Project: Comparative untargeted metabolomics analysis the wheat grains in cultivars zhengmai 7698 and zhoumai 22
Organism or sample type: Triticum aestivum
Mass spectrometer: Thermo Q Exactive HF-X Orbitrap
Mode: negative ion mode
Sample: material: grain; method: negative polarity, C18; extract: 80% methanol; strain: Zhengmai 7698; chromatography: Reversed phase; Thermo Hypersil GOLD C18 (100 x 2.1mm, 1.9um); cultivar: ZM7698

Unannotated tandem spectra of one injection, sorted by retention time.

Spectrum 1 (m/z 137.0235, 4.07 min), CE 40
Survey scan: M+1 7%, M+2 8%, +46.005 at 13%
# intense
82.6822, 62.3664, 58.1000, 112.8391, 66.2157, 75.3864, 58.3275, 59.5603, 123.1238

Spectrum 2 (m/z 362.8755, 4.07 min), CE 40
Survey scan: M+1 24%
# intense
219.2526, 219.2268, 301.0069, 130.9840, 158.9802, 226.9707, 99.9246, 123.9729, 200.8763, 94.9930

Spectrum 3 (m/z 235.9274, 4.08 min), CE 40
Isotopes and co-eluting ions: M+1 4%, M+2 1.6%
# intense
152.9965, 54.0153, 108.9413, 104.9198, 112.0605

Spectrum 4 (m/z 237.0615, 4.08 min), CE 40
# intense
132.9908, 152.9981, 62.9275, 203.9682, 210.1962, 176.0609

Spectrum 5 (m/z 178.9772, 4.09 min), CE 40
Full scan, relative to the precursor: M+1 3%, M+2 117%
# intense
134.9870, 90.9970, 178.9794
# moderate
150.9534
# faint
92.9956, 71.0133, 89.0242, 59.0131, 122.9595, 164.0125, 87.0082, 161.0465, 108.0216

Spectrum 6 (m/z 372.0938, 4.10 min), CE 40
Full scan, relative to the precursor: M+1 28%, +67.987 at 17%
# intense
300.9802, 372.0987, 344.0392, 139.9104

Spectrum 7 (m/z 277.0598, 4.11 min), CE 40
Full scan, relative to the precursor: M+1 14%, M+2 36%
# intense
216.0948
# moderate
216.0699, 210.1599, 56.0795, 118.0091, 84.0733, 180.0850, 105.8539, 50.9705

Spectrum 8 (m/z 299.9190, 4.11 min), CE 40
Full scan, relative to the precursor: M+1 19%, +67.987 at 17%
# intense
215.9580
# moderate
62.3924, 56.3881, 130.8750, 95.2478, 138.7671, 121.4349, 63.4204

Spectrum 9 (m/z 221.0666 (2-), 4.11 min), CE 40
# intense
192.9288, 216.8349, 174.9171, 153.0177, 300.9901, 153.0323, 221.0677, 206.0227
# moderate
92.9953, 71.0130, 59.0129, 73.7594, 308.7457, 158.9256

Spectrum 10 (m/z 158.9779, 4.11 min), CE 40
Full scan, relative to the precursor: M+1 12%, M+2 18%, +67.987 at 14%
# intense
130.9825, 102.9875
# moderate
86.9926, 114.9874
# faint
99.0086, 68.9951, 73.0288, 92.9955, 70.9984, 158.9788, 129.0194, 111.0087

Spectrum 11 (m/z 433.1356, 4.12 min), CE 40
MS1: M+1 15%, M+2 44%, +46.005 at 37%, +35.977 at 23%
# intense
59.0128, 301.0060, 162.0876, 78.0496

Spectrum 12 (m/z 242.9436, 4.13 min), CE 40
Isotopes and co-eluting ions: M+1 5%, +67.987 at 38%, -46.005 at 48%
# intense
174.9554, 146.9603
# moderate
118.9649
# faint
227.0086, 193.0014

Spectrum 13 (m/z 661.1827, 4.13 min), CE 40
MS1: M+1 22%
# intense
300.9995, 648.4740, 547.9569, 123.9506, 123.9614

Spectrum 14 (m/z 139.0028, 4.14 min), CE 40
# intense
51.3568, 62.3445, 90.1075, 50.4943

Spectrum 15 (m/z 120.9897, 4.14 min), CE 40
# intense
62.4152, 76.6944, 51.4225

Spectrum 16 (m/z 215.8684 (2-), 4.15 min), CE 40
# intense
125.8722, 157.8641, 221.5874, 221.6120, 218.2669, 159.1013
# moderate
92.9568, 144.0294, 62.4096, 162.2552, 50.7862, 239.5859

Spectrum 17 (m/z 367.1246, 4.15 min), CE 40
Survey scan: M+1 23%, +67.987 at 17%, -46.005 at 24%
# intense
367.1282, 215.0209, 241.9198, 177.8177

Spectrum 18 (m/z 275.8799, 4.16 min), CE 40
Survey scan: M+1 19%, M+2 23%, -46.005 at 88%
# intense
221.5997, 181.8985, 60.4869, 216.5271, 184.8783, 62.4074, 216.5798, 144.7713, 260.5139, 261.7562, 70.7083, 87.7121, 196.4336, 173.6205

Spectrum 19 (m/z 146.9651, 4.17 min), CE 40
# intense
62.3915, 54.4946, 80.9235, 94.9201, 132.4961, 81.9901

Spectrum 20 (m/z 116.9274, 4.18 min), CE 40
# intense
116.9285, 99.9257, 79.0547, 114.0813

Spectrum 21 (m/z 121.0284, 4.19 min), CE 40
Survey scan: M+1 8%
# intense
121.0285
# moderate
62.3996, 71.3483, 98.7201, 78.6706

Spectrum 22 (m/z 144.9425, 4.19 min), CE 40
# intense
62.4762, 143.1805, 78.2966, 64.8376

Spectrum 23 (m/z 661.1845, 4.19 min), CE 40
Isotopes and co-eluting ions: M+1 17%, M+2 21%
# intense
300.9908, 638.0610, 275.7388, 68.0107, 473.1666, 228.1923, 83.9831, 58.9582

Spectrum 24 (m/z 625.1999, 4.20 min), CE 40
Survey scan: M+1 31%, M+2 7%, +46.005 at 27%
# intense
216.9929, 217.0187, 300.9792, 366.2383, 569.7216, 347.7100, 271.3375, 517.3454, 301.0113

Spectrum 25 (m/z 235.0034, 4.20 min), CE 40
# intense
218.9491, 218.9237, 166.9243, 171.0084, 130.9945, 91.0631, 127.0194, 206.9546

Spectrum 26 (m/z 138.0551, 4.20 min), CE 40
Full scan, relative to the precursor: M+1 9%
# intense
62.3565, 105.1024, 67.0455

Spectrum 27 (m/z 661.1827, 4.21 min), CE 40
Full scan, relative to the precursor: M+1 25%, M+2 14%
# intense
217.7268, 300.9848
# moderate
121.7687, 110.6806, 200.7755, 84.9844, 216.6390, 88.5216, 90.2218

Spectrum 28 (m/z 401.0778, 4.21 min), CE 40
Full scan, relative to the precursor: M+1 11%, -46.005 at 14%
# intense
216.1898, 135.0304, 300.9753, 401.0826, 301.0086
# moderate
102.9854, 361.0851

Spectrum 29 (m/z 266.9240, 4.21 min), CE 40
# intense
135.0304
# moderate
151.0270, 150.0427
# faint
163.0022, 198.9382, 198.0617, 220.8485, 53.0631, 94.9580

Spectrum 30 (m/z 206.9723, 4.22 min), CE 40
# intense
162.9821, 118.9920, 206.9722
# moderate
161.0450, 75.0021
# faint
92.9951, 73.0288, 192.0435

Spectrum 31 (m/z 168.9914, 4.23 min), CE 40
# intense
168.9918, 97.0293, 124.9587, 112.9556, 140.9510, 96.9609, 120.9900, 124.8853, 125.0244, 125.0609, 101.0246
# moderate
94.9798, 97.8776

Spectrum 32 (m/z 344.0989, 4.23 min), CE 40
# intense
300.9946, 224.9186, 225.2746, 319.1375

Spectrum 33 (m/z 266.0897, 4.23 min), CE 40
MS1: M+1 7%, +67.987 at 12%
# intense
150.0413, 266.0900, 219.8455, 133.0145
# moderate
176.0589, 108.0203, 216.7811, 216.8796, 199.0732

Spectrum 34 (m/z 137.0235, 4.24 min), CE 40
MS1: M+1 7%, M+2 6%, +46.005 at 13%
# intense
62.3881, 83.9237, 72.2863, 55.6580, 59.8531

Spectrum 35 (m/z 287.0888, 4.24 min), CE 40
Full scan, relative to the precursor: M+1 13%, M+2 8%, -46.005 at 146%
# intense
217.2376, 241.0855, 157.0778
# moderate
219.0781, 70.0817, 128.1042

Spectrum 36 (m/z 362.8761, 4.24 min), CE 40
# intense
300.9716, 301.0106, 99.9255, 252.2011, 72.0963

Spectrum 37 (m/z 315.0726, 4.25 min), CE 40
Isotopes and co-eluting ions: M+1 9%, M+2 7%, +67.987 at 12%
# intense
315.0739, 108.0217, 152.0124, 153.0203, 109.0293, 301.0041
# moderate
196.8778, 102.9930

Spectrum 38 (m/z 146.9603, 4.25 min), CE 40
# intense
87.2657, 79.4923, 76.0587, 76.1514

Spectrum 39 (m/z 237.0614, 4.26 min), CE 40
# intense
152.9975, 132.9912, 103.9201, 191.7897

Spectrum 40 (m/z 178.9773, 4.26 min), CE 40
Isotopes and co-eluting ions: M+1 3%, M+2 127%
# intense
134.9870, 90.9970, 178.9791
# moderate
150.9532, 59.0127, 92.9946
# faint
122.9596, 71.0132, 161.0468, 89.0236, 87.0082, 136.0171

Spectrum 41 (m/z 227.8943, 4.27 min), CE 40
# intense
215.4824, 215.4565, 62.3989, 159.9811
# moderate
51.8512, 112.2233, 125.4627, 69.9398

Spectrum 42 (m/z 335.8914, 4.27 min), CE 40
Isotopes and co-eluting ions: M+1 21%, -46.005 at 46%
# intense
221.6003, 221.5773, 300.9942, 215.4866, 93.7676, 243.8827, 309.1259, 142.3682, 215.4477, 69.3954

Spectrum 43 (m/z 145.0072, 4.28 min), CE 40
# intense
74.5895, 71.5457, 121.3645, 100.9077, 114.2436

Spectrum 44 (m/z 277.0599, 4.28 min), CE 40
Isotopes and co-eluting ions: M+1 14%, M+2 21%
# intense
218.0641, 218.0895, 62.3702, 120.6885, 67.7305

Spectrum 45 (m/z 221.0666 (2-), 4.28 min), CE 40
# intense
216.0858, 192.9286, 174.9205, 300.9966, 153.0180
# moderate
221.0679, 101.0243, 202.9152, 158.9245, 206.0237, 62.3915, 59.0130, 143.8631, 128.7964

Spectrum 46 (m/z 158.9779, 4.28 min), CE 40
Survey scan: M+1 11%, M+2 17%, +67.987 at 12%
# intense
130.9826, 102.9876
# moderate
86.9926, 114.9878, 158.9795
# faint
92.9955, 99.0083, 73.0288, 70.9984, 68.9951, 129.0196, 111.0087

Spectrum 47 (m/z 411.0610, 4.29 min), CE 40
# intense
96.9594, 301.0063, 411.0654, 300.9671, 241.0051, 181.9215

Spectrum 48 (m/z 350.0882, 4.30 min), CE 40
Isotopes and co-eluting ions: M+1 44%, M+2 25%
# intense
144.0465, 215.2723, 150.0430, 61.0226, 215.2285

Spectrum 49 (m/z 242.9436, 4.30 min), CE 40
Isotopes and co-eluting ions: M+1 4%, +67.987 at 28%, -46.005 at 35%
# intense
174.9554, 146.9603
# moderate
118.9649
# faint
59.9293, 72.9195

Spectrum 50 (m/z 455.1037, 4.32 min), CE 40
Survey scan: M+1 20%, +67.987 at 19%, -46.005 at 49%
# intense
214.1969, 300.9791
# moderate
174.9574, 108.1433, 181.9217, 140.0187, 167.1283, 87.9608

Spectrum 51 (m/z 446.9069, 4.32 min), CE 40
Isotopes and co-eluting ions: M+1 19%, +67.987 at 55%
# intense
174.9565, 214.2000, 300.9869, 444.7062, 214.1560, 68.0407, 72.0098

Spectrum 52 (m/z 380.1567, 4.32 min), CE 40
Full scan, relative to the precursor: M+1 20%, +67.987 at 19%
# intense
215.9093, 215.9353, 300.9819, 380.1588
# moderate
372.8517, 374.0082, 63.9721

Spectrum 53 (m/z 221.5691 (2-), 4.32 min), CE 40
# intense
192.9285, 174.9180, 153.0182
# moderate
193.9300, 202.9148, 62.4082, 300.9955, 59.1525, 108.7774, 62.2056, 52.7189, 99.1282, 73.7346

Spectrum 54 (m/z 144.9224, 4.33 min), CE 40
# intense
62.4257, 59.2053, 89.0132, 56.0687, 60.9561, 56.7576, 50.1348

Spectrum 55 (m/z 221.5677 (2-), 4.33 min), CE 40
# intense
215.4855, 192.9288, 174.9205, 300.9906, 153.0176
# moderate
103.9199, 202.9169, 59.0131, 101.0243, 62.3999, 120.0868, 304.4230, 113.0019, 383.6016

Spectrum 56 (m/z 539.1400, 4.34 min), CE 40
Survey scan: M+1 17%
# intense
300.9916, 226.7515, 535.6217, 192.9039

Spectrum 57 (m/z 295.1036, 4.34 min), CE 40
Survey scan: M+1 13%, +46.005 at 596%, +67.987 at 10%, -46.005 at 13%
# intense
295.1038, 158.9799, 59.0131, 89.0241, 130.9836
# moderate
71.0131, 164.9285, 101.0248, 227.0594

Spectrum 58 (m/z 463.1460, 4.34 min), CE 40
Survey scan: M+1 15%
# intense
219.2262
# moderate
75.9422, 407.0765, 405.0952

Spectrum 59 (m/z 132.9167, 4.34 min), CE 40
# intense
74.0667

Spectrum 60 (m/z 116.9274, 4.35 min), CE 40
# intense
116.9282, 63.4942, 70.3818

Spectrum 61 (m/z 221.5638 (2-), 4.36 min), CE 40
# intense
192.9282, 174.9198, 153.0173
# moderate
319.4092, 92.9956, 300.9843, 176.9349, 158.9242, 443.2711, 78.7977, 200.7294, 161.9210, 66.2520

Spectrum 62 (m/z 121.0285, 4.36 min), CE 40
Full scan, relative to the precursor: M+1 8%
# intense
121.0284
# moderate
62.4010, 62.3978, 83.1951

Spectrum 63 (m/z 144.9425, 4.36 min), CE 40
# intense
62.3707, 84.8586, 105.5134, 109.6157

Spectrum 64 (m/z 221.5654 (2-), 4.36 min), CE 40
# intense
192.9287, 219.4246, 174.9203, 153.0181, 92.9952
# moderate
101.0237, 62.3618, 154.9931, 81.2981, 71.0133, 103.9198, 155.2527, 81.9081, 104.5260

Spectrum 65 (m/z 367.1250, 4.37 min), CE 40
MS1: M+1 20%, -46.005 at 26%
# intense
367.1275, 300.9915, 237.1667, 72.0409

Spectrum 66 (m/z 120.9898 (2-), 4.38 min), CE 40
# intense
216.8829
# moderate
62.3820, 188.7887, 118.7469, 179.5048, 83.9864, 61.3048, 95.5600, 128.5696

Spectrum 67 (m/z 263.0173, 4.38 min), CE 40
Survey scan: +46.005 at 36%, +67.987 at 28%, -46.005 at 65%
# intense
137.0245, 216.9229, 216.8730, 147.0679, 263.0208, 147.8510, 55.0573

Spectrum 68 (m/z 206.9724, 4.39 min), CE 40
# intense
162.9821, 118.9920, 206.9718, 161.0448
# moderate
75.0020
# faint
92.9951, 73.0286, 192.0445, 139.0029, 131.0354

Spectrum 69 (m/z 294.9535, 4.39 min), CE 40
# intense
158.9795, 59.0131, 130.9834, 164.9282, 89.0239, 119.0348, 71.0133, 113.0246

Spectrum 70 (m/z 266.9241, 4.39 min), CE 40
# intense
216.8180, 216.8445, 151.0274, 198.9395, 142.9470, 150.0429, 151.0461, 220.0049

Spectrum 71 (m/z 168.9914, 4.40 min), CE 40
# intense
168.9916, 124.9592, 97.0292, 96.9606, 112.9564, 125.0244, 124.8858, 120.9910, 140.9517
# moderate
148.9867, 140.9254, 125.0609, 101.0244, 92.9954

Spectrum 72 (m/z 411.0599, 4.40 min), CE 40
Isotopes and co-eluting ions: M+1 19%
# intense
96.9599, 300.9704, 301.0119, 70.9750, 88.0195, 69.0195

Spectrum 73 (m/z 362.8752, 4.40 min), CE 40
# intense
300.9866, 215.0689, 215.1208, 158.9796, 195.0415, 50.9873, 113.8712, 264.1516, 221.8943, 203.9853

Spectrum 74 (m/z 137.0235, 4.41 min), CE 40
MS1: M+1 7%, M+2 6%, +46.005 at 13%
# intense
62.4091, 65.1800, 50.1239, 85.0614, 53.8363

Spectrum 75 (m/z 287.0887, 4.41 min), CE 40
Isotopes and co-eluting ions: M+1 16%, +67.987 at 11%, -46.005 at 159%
# intense
214.9116
# moderate
241.0866, 157.0767, 218.9856, 219.0788, 159.0800, 76.8767

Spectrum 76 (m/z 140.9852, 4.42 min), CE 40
# intense
83.3545, 133.2197, 111.2165, 90.1696, 73.8908, 51.4678

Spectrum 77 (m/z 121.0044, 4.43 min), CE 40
# intense
62.3987, 58.4621, 50.2739, 53.5980

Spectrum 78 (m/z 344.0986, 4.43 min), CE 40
# intense
344.1037, 301.0033, 256.7142, 270.1530

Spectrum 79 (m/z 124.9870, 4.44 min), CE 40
# intense
62.3763, 102.5309, 62.3730

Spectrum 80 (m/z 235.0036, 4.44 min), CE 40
# intense
62.4681, 166.9259, 190.9445, 196.7120, 117.6855, 169.6946, 65.4644, 64.4770, 159.5664, 57.5895, 84.4220, 70.8444

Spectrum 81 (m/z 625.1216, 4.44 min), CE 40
# intense
219.7133, 219.6884, 62.3603, 300.9799, 235.7833, 92.4595, 57.1022, 86.7631, 198.9128, 110.2765, 73.7769

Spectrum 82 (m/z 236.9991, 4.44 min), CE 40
# intense
69.9892, 215.2204, 192.9414, 103.9201, 185.7763

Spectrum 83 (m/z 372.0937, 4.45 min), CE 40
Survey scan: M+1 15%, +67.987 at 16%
# intense
372.0989, 249.0643, 122.0245, 300.9869, 95.9468, 168.8567, 79.9909

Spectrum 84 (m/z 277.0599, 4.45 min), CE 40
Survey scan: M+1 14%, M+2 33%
# intense
221.5839, 216.5060, 216.5701, 253.8091, 124.3555, 101.2254, 54.5779

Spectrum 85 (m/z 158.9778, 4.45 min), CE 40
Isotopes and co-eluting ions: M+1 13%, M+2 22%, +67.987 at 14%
# intense
130.9826, 102.9875
# moderate
86.9926, 114.9878, 158.9794
# faint
70.9976, 99.0085, 129.0194, 92.9953, 111.0087, 73.0290, 97.0653

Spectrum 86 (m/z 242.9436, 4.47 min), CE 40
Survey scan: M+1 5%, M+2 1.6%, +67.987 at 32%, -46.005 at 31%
# intense
174.9554, 146.9603
# moderate
118.9653
# faint
87.0079

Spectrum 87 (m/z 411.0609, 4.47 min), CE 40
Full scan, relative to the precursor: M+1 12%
# intense
411.0614, 300.9877, 96.9591
# moderate
162.9342, 377.4625

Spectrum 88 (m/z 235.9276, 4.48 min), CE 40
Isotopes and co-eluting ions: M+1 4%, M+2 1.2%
# intense
152.9978, 103.9195, 56.9834, 202.0344, 167.0446, 57.9578

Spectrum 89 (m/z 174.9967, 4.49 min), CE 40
# intense
146.9604, 118.9652

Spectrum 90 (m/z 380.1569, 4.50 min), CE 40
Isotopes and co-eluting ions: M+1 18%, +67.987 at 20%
# intense
146.0829, 301.0021, 248.9922, 219.0717, 91.0389, 185.9772

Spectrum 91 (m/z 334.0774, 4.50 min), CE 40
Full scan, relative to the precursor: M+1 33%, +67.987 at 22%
# intense
215.7837, 266.0908, 150.0415, 300.9768
# moderate
301.0107, 163.0708, 133.0169
